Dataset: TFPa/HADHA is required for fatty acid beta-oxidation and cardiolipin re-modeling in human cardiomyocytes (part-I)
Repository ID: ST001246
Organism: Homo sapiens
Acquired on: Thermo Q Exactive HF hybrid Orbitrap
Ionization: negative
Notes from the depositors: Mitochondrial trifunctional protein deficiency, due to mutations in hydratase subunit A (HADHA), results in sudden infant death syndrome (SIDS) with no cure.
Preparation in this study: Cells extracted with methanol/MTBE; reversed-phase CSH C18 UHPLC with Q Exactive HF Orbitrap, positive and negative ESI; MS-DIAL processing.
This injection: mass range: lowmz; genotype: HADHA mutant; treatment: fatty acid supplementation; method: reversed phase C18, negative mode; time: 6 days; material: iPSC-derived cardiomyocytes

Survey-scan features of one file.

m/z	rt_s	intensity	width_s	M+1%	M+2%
259.119	200	1.2e5	2	-	-
172.993	200	1.2e5	3	-	-
244.064	200	9.3e5	3	6	-
112.984	200	9.0e5	2	-	-
104.932	200	7.8e5	2	-	-
230.049	200	7.4e5	2	-	-
293.176	200	6.9e5	3	11	-
615.539	200	6.0e5	3	32	-
184.043	200	5.7e5	3	-	-
571.166	200	5.3e5	2	32	-
405.304	200	5.1e5	3	-	-
103.263	200	4.5e5	2	-	-
227.201	200	4.3e5	7	11	-
987.402	200	4.2e5	2	58	-
235.844	200	4.0e5	2	-	-
104.823	200	3.5e5	2	-	-
351.252	200	3.1e5	3	-	-
103.374	200	2.8e5	2	-	-
416.284	200	2.8e5	3	-	-
587.508	200	2.6e5	2	-	-
269.088	200	2.5e5	5	-	-
105.043	200	2.5e5	3	-	-
276.992	200	2.4e5	2	-	-
236.095	200	2.3e5	2	-	-
270.975	200	2.1e5	2	-	-
159.067	200	2.0e5	77	-	-
235.851	200	1.9e5	2	-	-
104.934	200	1.9e5	3	-	-
672.417	200	1.6e5	2	-	-
123.019	200	1.5e5	4	-	-
298.130	200	1.4e5	4	-	-
155.070	200	1.3e5	3	-	-
137.034	200	1.3e5	3	-	-
196.901	200	1.3e5	2	-	-
291.007	200	1.3e5	8	-	-
232.340	200	1.3e5	2	-	-
583.353	200	1.2e5	3	-	-
123.901	200	1.2e5	3	-	-
161.046	200	1.2e5	3	-	-
142.019	201	2.5e5	34	-	-
